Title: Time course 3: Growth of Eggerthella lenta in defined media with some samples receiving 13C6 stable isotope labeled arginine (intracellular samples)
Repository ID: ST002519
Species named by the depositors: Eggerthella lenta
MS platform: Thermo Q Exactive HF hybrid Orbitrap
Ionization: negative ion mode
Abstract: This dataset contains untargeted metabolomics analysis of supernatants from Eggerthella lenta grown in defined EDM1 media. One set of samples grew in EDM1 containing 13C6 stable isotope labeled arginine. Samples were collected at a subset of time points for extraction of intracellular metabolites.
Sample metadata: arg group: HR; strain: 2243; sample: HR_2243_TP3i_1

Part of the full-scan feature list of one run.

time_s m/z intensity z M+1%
321 189.8081 1.7e4 - -
322 170.9970 3.5e4 - -
322 275.8800 3.2e4 - -
322 189.9055 2.0e4 - -
322 404.8469 1.4e4 - -
322 61.9971 4.4e4 - -
322 91.0080 1.9e4 - -
322 482.7899 1.7e4 - -
322 214.9387 1.7e4 - -
323 91.0196 5.3e4 - -
324 116.9286 2.1e5 - -
324 118.0510 1.8e5 - -
324 61.9976 4.1e4 - -
324 335.1998 2.2e4 - -
324 164.0354 1.4e4 - -
325 187.8531 1.8e4 - -
325 61.9863 1.4e4 - -
325 191.9286 2.0e4 - -
326 214.9362 1.7e4 - -
328 140.9862 5.8e4 - -
329 146.0460 2.6e4 - -
330 118.0510 1.9e5 - -
330 156.0303 1.5e4 - -
330 116.9956 1.4e4 - -
331 187.8576 4.1e4 - -
331 189.8544 2.0e4 - -
331 242.0157 1.9e4 - -
331 212.0635 1.5e4 - -
332 146.0281 4.3e4 - -
332 248.0802 3.2e4 - -
332 212.0210 2.1e4 - -
332 497.1683 2.0e4 - -
332 214.8243 1.7e4 - -
333 385.8452 1.9e4 - -
333 271.9216 1.6e4 - -
334 130.0510 1.6e5 - -
334 203.1039 3.8e4 - -
334 384.8464 2.4e4 - -
334 116.9286 1.8e5 - -
334 236.9009 1.9e4 - -
334 189.8657 1.6e4 - -
335 187.8122 2.6e4 - -
336 112.9881 1.8e4 - -
340 116.9286 1.8e5 - -
340 364.8728 2.1e4 - -
340 114.0197 1.4e4 - -
342 192.9109 2.6e4 - -
343 91.0202 6.0e4 - -
343 187.9100 3.7e4 - -
343 321.9039 3.2e4 - -
343 165.8918 2.8e4 - -
343 119.0170 2.5e4 - -
343 189.8543 2.4e4 - -
343 187.8511 2.1e4 - -
344 340.8360 4.9e4 - -
344 146.9331 1.4e4 - -
344 140.9862 6.9e4 - -
344 146.0281 2.9e4 - -
344 212.0184 2.0e4 - -
344 167.8891 1.9e4 - -
344 187.8535 1.7e4 - -
345 116.9286 1.8e5 - -
346 118.0510 1.9e5 - -
346 84.0092 4.1e4 - -
346 283.0971 2.9e4 - -
346 112.9889 2.6e4 - -
346 160.8037 1.6e4 - -
346 214.8212 1.4e4 - -
347 366.0318 3.2e4 - -
347 305.0791 3.0e4 - -
347 288.0891 2.1e4 - -
347 91.0191 4.8e4 - -
347 90.9873 4.6e4 - -
348 124.9840 4.4e4 - -
349 140.9862 7.3e4 - -
349 189.8665 1.6e4 - -
349 185.9496 1.4e4 - -
350 116.9286 2.0e5 - -
350 89.0245 1.5e5 1 5
350 113.0085 2.1e4 - -
350 112.9646 2.0e4 - -
351 146.9728 1.5e4 - -
353 273.1282 1.8e5 1 18
353 118.0510 1.7e5 - -
353 94.9809 1.2e5 - -
353 124.9840 9.6e4 - -
353 175.9813 4.4e4 - -
353 179.9585 1.5e4 - -
353 130.0510 1.2e5 - -
353 146.9712 1.8e4 - -
353 160.8807 1.7e4 - -
356 190.9763 1.7e4 - -
358 130.0510 1.4e5 - -
358 187.8709 1.8e4 - -
359 118.0510 1.8e5 - -
359 111.0201 1.4e5 - -
359 103.9990 2.7e4 - -
362 116.9286 1.8e5 - -
362 130.0510 1.3e5 - -
362 116.0718 1.3e5 - -
362 240.9111 7.5e4 - -
362 189.8118 2.1e4 - -
362 165.0226 1.0e5 - -
362 128.8781 5.9e4 - -
363 140.9862 7.1e4 - -
363 61.9795 4.6e4 - -
363 101.9809 2.7e4 - -
363 91.0001 2.0e4 - -
365 91.0200 5.1e4 - -
366 89.0245 1.2e5 - -
366 145.8623 2.6e4 - -
367 160.8038 2.3e4 - -
368 128.8781 6.8e4 - -
368 189.8097 2.1e4 - -
368 185.8658 1.7e5 - -
368 317.8306 4.3e4 - -
368 139.8728 2.2e4 - -
368 387.8429 1.7e4 - -
369 170.9970 1.0e5 - -
369 315.8337 5.6e4 - -
369 162.8770 2.5e4 - -
369 189.9061 2.2e4 - -
370 160.8793 2.9e4 - -
370 126.0309 1.6e4 - -
371 91.0201 5.5e4 - -
371 214.1464 2.8e4 - -
371 212.1312 2.3e4 - -
371 146.9714 1.6e4 - -
371 267.0738 6.3e4 - -
372 330.0697 1.7e4 - -
372 148.9703 1.4e4 - -
373 124.9841 1.8e5 - -
373 184.0325 9.3e4 - -
373 279.0577 5.2e4 - -
373 157.0134 5.0e4 - -
373 173.0043 3.7e4 - -
373 252.0386 3.5e4 - -
373 175.9813 3.5e4 - -
373 185.0358 3.2e4 - -
373 306.0766 2.9e4 - -
373 235.0298 2.5e4 - -
373 159.0105 1.7e4 - -
373 200.0234 1.5e4 - -
374 112.9635 1.9e4 - -
375 116.9286 1.6e5 - -
375 130.0510 1.2e5 - -
375 140.9862 7.2e4 - -
377 285.2035 5.0e4 - -
377 331.2093 1.9e4 - -
377 212.1295 1.7e4 - -
378 61.9792 4.9e4 - -
378 160.8043 2.9e4 - -
378 180.9732 1.9e4 - -
378 140.9861 6.8e4 - -
378 90.9879 5.7e4 - -
380 259.1125 2.3e4 - -
380 341.8362 2.1e4 - -
380 118.0510 1.8e5 - -
380 116.9286 1.6e5 - -
380 212.8848 6.2e4 - -
380 102.9569 5.6e4 - -
380 186.8977 4.0e4 - -
380 339.8386 3.9e4 - -
380 250.8845 1.4e4 - -
381 122.8941 3.5e4 - -
381 170.8842 3.1e4 - -
381 189.9046 2.8e4 - -
382 148.0438 5.4e4 - -
382 212.0187 2.0e4 - -
382 146.9688 1.7e4 - -
382 116.9961 1.5e4 - -
383 187.8576 5.6e4 - -
383 91.0205 4.1e4 - -
383 187.9108 3.3e4 - -
383 264.9475 3.0e4 - -
383 131.0543 2.1e4 - -
383 241.8992 1.1e5 1 7
383 136.9098 9.9e4 - -
383 168.8871 8.7e4 - -
383 129.9758 7.5e4 - -
383 187.8142 4.6e4 - -
383 138.9069 3.5e4 - -
383 265.8776 2.9e4 - -
383 189.8115 2.7e4 - -
383 187.8509 2.4e4 - -
383 378.8106 2.4e4 - -
383 245.8950 1.7e4 - -
383 299.9193 1.7e4 - -
383 116.9970 1.4e4 - -
386 214.9371 1.4e4 - -
387 118.0510 2.1e5 - -
387 61.9971 4.8e4 - -
387 187.9074 4.7e4 - -
387 189.9057 2.9e4 - -
387 208.9348 2.1e4 - -
387 104.9539 2.0e4 - -
387 119.9470 7.4e4 - -
387 376.8128 5.5e4 - -
387 174.9562 2.6e4 - -
387 178.9043 1.8e4 - -
